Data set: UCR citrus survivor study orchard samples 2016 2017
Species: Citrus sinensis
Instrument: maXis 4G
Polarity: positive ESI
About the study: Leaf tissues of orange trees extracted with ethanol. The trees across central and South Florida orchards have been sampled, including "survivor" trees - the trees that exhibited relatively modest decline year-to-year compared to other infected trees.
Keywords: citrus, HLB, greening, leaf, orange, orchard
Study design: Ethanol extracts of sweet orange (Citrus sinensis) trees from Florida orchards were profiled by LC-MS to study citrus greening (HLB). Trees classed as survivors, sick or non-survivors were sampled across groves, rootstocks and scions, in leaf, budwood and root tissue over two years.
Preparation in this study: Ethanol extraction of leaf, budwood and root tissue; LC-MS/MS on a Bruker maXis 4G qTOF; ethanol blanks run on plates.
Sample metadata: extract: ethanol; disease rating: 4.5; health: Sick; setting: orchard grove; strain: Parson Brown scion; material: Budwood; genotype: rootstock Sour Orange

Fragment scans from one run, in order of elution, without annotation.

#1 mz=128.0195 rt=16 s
81.045 73
82.015 54
83.059 132
84.050 89
84.082 229
110.004 75
125.042 75
128.021 999

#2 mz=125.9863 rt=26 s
84.958 999
99.002 189
114.026 250
120.982 265

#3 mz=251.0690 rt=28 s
97.028 76
111.969 110
116.965 44
140.985 68
148.024 66
158.198 56
162.090 37
163.973 80
171.048 112
208.055 71
208.998 46
212.965 56
216.933 49
216.964 83
217.097 51
223.004 80
229.066 76
234.949 180
241.033 90
251.070 999

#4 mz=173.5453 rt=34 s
96.994 44
98.973 86
101.006 51
119.016 55
119.088 53
124.996 55
128.944 42
132.999 66
133.019 117
137.031 64
139.031 71
140.985 64
148.025 58
148.039 49
150.019 55
152.062 42
162.012 115
162.040 354
165.053 42
168.025 44
171.043 999
172.040 120

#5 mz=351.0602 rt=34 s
124.992 117
129.001 109
143.006 113
160.075 389
177.010 128
179.023 124
185.016 210
203.024 940
204.027 124
221.037 222
229.092 120
230.937 128
246.141 132
263.045 268
289.094 159
305.053 330
310.128 206
322.138 225
323.062 241
341.076 350
349.142 470
351.061 999

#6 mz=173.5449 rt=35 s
77.006 80
86.031 63
97.030 112
113.016 63
116.006 65
131.033 65
133.020 51
134.993 75
137.027 87
142.999 49
148.018 56
150.007 107
151.015 51
151.933 61
155.085 78
157.045 68
162.012 75
162.037 400
162.139 78
162.213 99
163.039 99
171.043 999

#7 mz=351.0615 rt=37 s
127.039 242
143.002 343
148.077 593
159.031 219
160.076 999
161.008 211
179.025 289
185.011 445
203.024 765
215.040 250
221.032 585
263.043 624
284.062 219
305.059 640
308.883 281
320.851 250
322.125 819
323.067 523
347.983 359
349.062 390
349.139 835
351.058 851

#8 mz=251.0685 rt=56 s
134.046 103
165.013 116
198.917 77
200.954 81
203.971 99
221.066 99
226.027 94
226.956 111
230.092 129
234.932 129
234.954 129
236.949 60
251.071 999

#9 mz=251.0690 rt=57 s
198.931 113
199.932 153
204.130 200
209.122 113
213.993 107
221.975 107
222.954 93
227.985 166
229.085 186
230.072 293
231.933 87
234.951 999
238.942 147
240.091 133
248.944 140

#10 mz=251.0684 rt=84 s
105.031 78
109.030 75
114.035 87
127.040 66
131.065 81
152.948 87
156.963 60
174.015 69
180.947 69
187.024 103
194.065 121
198.995 100
202.986 63
203.073 184
216.946 72
221.927 81
226.950 94
229.080 75
234.933 85
239.089 85
242.065 109
251.069 999

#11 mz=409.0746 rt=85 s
84.082 90
105.034 122
140.974 73
160.060 90
177.059 232
184.098 78
203.075 134
203.116 81
203.176 78
220.034 99
229.090 84
233.036 128
245.100 145
278.999 99
327.079 84
349.155 87
377.013 113
385.031 105
392.892 75
393.118 78
407.109 78
409.074 999

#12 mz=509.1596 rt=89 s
111.079 161
151.036 146
151.072 171
160.075 181
177.054 613
251.077 241
259.085 141
269.077 156
281.078 999
299.082 226
300.088 246
303.066 141
313.113 151
322.140 146
329.060 236
331.086 206
357.096 151
413.061 161
443.049 206
450.132 688
451.141 256
456.548 161

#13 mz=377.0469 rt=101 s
127.037 287
129.054 712
145.051 268
151.064 278
159.026 250
174.094 601
191.005 268
194.050 296
200.107 647
209.045 259
213.135 342
218.116 999
223.050 296
228.104 324
270.124 268
305.073 278
334.898 259
351.069 259
360.238 638
374.908 305
375.129 906
375.158 537

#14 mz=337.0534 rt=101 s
88.075 24
121.032 42
123.118 22
155.049 23
177.055 43
196.070 25
217.049 29
259.099 25
265.115 32
276.903 24
280.083 30
285.051 24
286.064 24
291.048 29
294.922 58
309.016 31
312.939 34
315.076 34
316.094 24
326.723 27
335.163 23
337.055 999

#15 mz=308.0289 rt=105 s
98.976 202
145.028 243
150.058 156
154.982 128
177.053 454
181.156 160
183.171 133
193.052 215
218.082 137
230.929 133
231.054 137
246.112 545
267.006 206
268.159 142
270.002 160
279.061 348
285.012 183
286.930 128
288.125 449
301.990 137
306.134 999
308.025 156

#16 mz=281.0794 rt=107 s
111.083 86
129.103 63
141.094 114
174.971 59
183.017 121
187.027 82
190.063 71
208.064 121
218.978 118
223.079 118
229.085 78
234.953 59
236.080 121
242.109 121
266.033 102
269.030 74
275.107 90
276.217 90
279.198 192
281.077 999

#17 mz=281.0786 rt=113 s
89.054 100
160.074 124
161.131 108
167.197 228
168.057 162
168.089 70
171.102 116
176.999 70
178.063 83
222.051 124
226.901 70
241.006 149
243.083 108
250.248 108
250.977 83
255.996 141
257.967 95
258.010 153
259.042 104
264.164 100
269.096 75
281.083 999

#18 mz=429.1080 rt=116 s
191.906 92
206.983 69
207.065 142
232.050 108
235.105 96
253.110 308
261.079 69
271.124 999
272.123 137
279.090 244
290.146 82
297.098 252
298.101 158
313.145 71
315.113 898
316.109 68
316.142 68
333.121 210
339.123 64
357.130 68
396.128 71
401.118 153

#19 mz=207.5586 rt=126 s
98.977 211
105.036 118
112.990 127
140.983 98
145.067 103
147.042 108
156.974 118
159.001 142
176.042 127
177.011 113
178.012 152
182.982 118
184.967 558
187.026 171
194.067 235
195.014 108
196.050 999
197.044 147
202.068 181
202.983 255
203.031 98
205.056 250

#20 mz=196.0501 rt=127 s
113.942 174
124.040 158
127.906 195
139.057 263
157.068 142
159.971 137
161.035 258
168.066 121
170.044 894
171.012 126
172.056 221
174.975 421
176.965 131
177.008 147
178.987 205
179.049 999
182.055 174
184.052 152
186.058 184
193.088 137
194.067 168
196.051 231

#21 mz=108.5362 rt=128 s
87.004 642
96.011 999
105.015 571

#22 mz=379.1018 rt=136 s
141.059 133
151.111 92
163.074 111
168.077 88
177.054 85
178.053 114
202.056 114
204.183 100
217.045 100
237.041 107
237.153 96
241.021 88
295.058 107
323.036 107
329.123 107
335.095 92
335.122 192
336.113 92
349.060 114
356.111 103
359.090 92
379.099 999

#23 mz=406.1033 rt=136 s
85.029 350
95.082 161
110.978 135
135.044 111
153.021 177
242.002 127
261.021 119
303.085 181
320.110 549
323.073 123
326.060 123
327.075 158
329.101 123
333.078 296
335.091 115
346.250 146
358.021 146
375.036 127
377.059 330
380.903 142
395.071 304
406.098 999

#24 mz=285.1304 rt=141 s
133.047 30
139.075 30
147.989 49
175.089 52
210.052 38
212.059 36
215.077 35
218.066 38
224.953 31
229.905 47
230.067 28
232.046 36
234.951 33
243.049 66
244.941 52
260.951 52
261.054 61
262.947 31
264.081 80
273.079 69
282.044 39
285.132 999

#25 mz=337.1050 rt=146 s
85.028 59
134.997 79
136.054 53
175.041 59
191.021 91
203.018 82
212.002 79
221.065 79
222.086 100
245.041 53
247.107 62
286.902 68
294.903 94
296.884 100
297.092 112
302.081 59
305.105 68
306.130 109
312.928 85
317.115 73
326.143 65
337.104 999

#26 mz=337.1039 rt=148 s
85.024 79
98.973 67
132.110 91
137.060 72
151.093 64
163.029 76
187.053 116
213.077 64
218.980 69
222.088 91
232.097 72
233.032 64
256.077 79
266.047 74
269.013 64
287.056 311
294.122 76
294.920 118
299.920 69
312.124 64
325.077 64
337.105 999

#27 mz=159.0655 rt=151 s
97.968 175
98.974 60
104.935 79
106.992 357
113.962 66
116.981 69
125.002 238
135.944 89
141.961 66
143.011 109
159.068 999

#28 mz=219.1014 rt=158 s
81.069 65
115.053 50
116.061 86
125.089 53
129.070 89
131.000 65
131.047 55
131.087 72
141.076 55
158.070 46
169.064 74
170.071 101
173.063 69
174.069 48
175.075 110
188.043 72
188.085 91
189.092 129
194.058 60
201.066 62
201.100 72
219.104 999

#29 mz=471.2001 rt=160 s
161.059 366
165.128 164
172.105 196
173.134 191
187.093 180
191.070 164
194.050 175
207.032 186
229.086 284
241.070 240
244.015 196
245.069 229
246.090 186
266.087 235
266.140 180
321.953 202
338.954 175
425.198 999
426.212 235
427.213 552
441.131 218
469.200 202

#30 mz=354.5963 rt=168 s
153.016 175
158.995 113
163.060 110
177.056 138
189.058 124
195.024 130
201.007 110
203.027 121
211.025 110
219.997 144
244.058 164
267.066 135
282.060 124
302.068 113
303.086 288
305.072 135
325.077 999
325.116 113
334.083 835
343.086 804
344.096 121
349.069 130
